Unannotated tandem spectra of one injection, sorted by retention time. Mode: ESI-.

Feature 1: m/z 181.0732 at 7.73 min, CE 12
mz,intensity
181.0727,999
124.0136,427
165.0424,116
168.0040,48
138.0519,41
140.0432,40
137.0201,32
125.0173,31
107.0390,30

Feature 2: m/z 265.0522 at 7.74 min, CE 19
mz,intensity
111.0057,999
112.0093,115
102.0541,65
103.0534,43

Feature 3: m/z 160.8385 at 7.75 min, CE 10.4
mz,intensity
160.8391,999
142.8844,411
108.0145,357
119.0445,302
122.0156,185
119.0280,148
119.0116,139
143.8848,105
135.0411,98
118.0301,65

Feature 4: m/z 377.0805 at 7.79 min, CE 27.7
mz,intensity
161.0413,999
101.0206,918
180.0638,556
131.0312,544
113.0245,480
119.0317,444
237.0380,427
163.0314,416
151.0375,379
205.1558,376

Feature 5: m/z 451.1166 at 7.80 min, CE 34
mz,intensity
130.0849,999
177.0551,708
101.0212,444
175.0352,422
280.0092,412
373.1028,373
179.0264,369
145.0079,326
314.9952,319
151.0201,284

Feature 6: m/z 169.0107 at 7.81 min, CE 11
mz,intensity
125.0214,999
134.8640,386
126.0276,157
100.9982,74
153.0135,72
136.8598,65
132.8656,50

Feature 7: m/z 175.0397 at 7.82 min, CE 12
mz,intensity
175.0404,999
119.0126,159
101.0011,112
159.8888,92
102.9822,67
156.9406,66
113.0030,63
156.0085,60
136.9330,52
107.0354,42

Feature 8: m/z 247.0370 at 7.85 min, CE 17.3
mz,intensity
111.0063,999
112.0076,175
111.0435,84
204.0345,80
193.0700,64
113.0179,61
176.9940,59
108.0176,55
170.0387,54
124.0265,52

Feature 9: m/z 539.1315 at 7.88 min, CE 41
mz,intensity
101.0211,999
113.0217,751
179.0533,232
161.0419,229
221.0642,184
119.0332,175
115.0367,85
131.0323,83
129.0084,48
180.0551,41

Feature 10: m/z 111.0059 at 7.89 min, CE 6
mz,intensity
111.0069,999
111.0386,574

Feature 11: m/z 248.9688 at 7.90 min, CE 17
mz,intensity
248.9672,999
137.0228,50
172.0582,45
101.0210,41
169.9907,36
118.0466,35
231.0984,28
138.0130,26
146.0255,24
157.0453,23

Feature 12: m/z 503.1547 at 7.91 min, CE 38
mz,intensity
101.0217,999
113.0211,489
221.0630,274
119.0152,273
119.0311,222
125.0209,193
102.0262,168
161.0428,163
191.0298,140
131.0265,87

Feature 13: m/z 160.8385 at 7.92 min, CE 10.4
mz,intensity
160.8402,999
118.0279,875

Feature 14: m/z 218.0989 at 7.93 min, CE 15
mz,intensity
146.0790,999
201.8304,555
218.0968,391
166.8603,250
203.8270,245
147.0816,158
203.0313,113
116.0325,109
174.0737,98
184.8711,92

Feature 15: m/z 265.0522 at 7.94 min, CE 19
mz,intensity
111.0062,999
112.0093,47

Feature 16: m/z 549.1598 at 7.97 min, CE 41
mz,intensity
101.0213,999
113.0204,539
119.0324,514
221.0627,359
161.0442,329
131.0327,170
179.0522,125
221.0385,123
102.0248,113
115.0341,98

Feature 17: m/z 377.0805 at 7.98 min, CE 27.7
mz,intensity
101.0229,999
180.0613,824
215.1339,372
161.0380,348
113.0204,293
103.0000,261
179.0564,245
137.0472,238
184.9975,235
171.1002,221

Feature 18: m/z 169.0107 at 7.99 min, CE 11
mz,intensity
125.0203,999
134.8622,921
169.0116,530
116.9995,199
132.8581,155
126.0200,151
141.0375,141
104.9812,104
136.8353,88
128.0308,81

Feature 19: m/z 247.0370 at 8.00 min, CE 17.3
mz,intensity
111.0049,999
220.0648,116
113.0104,104
115.0550,86
111.9984,84
247.0379,80
112.0087,58
170.0407,57
157.0482,51
115.0363,46

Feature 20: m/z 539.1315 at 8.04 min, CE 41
mz,intensity
101.0213,999
113.0216,891
119.0325,407
161.0390,299
221.0627,249
131.0319,172
120.0345,135
107.0328,131
143.0315,103
172.9912,95

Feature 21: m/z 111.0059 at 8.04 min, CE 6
mz,intensity
111.0108,999

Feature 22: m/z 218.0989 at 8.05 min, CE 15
mz,intensity
146.0809,999
201.8313,629
203.8256,341
166.8605,340
147.8896,187
174.0736,186
175.0358,181
147.0782,161
116.0320,158
147.0299,122

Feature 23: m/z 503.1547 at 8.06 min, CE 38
mz,intensity
101.0208,999
113.0216,916
119.0322,726
221.0653,432
101.0041,365
145.0456,359
125.0203,268
191.0243,222
246.9992,210
119.0063,201

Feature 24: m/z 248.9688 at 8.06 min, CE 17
mz,intensity
248.9680,999
116.9904,65
115.0398,50
113.0184,39
178.0840,39
219.0223,37
178.9759,29
235.9885,28
129.0397,25
113.0010,24

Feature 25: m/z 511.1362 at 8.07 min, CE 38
mz,intensity
101.0215,999
113.0211,573
119.0315,417
176.0461,333
221.0605,313
143.0339,186
295.1003,185
374.9883,177
249.8704,170
179.0551,169

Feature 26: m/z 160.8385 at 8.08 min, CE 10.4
mz,intensity
118.0283,999
160.8386,945
119.0286,571
117.0179,420
121.0241,233
145.8966,158

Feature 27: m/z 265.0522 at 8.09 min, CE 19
mz,intensity
111.0059,999
112.0110,125

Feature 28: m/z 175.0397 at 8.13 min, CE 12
mz,intensity
175.0404,999
119.0137,196
134.0216,160
101.0028,95
132.0238,79
136.0519,77
161.0461,74
161.0103,74
138.8390,63
102.9010,61

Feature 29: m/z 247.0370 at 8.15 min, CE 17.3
mz,intensity
111.0061,999
129.0129,406
112.0091,300
124.0764,265
169.0074,261
113.0211,260
226.9881,230
148.0114,222
100.0086,198
165.0134,182

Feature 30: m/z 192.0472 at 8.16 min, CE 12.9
mz,intensity
160.8380,999
130.0490,132
175.0394,120
150.0192,101
158.8420,99
119.0141,74
123.0297,63
176.8901,63
122.0605,48
103.0010,46

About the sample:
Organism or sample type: Homo sapiens
Instrument: Agilent 6550 QTOF
Study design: Case-control metabolomics of follicular fluid from women undergoing IVF, comparing women with unexplained infertility to controls whose male partners had abnormal semen parameters. Samples were analysed by HILIC and reversed-phase LC-MS/MS in positive and negative modes.
Material: follicular fluid
Clinical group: unexplained infertility
Method: HILIC negative mode
Sample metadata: sample source: Follicular fluid; fertility status: UI
Project: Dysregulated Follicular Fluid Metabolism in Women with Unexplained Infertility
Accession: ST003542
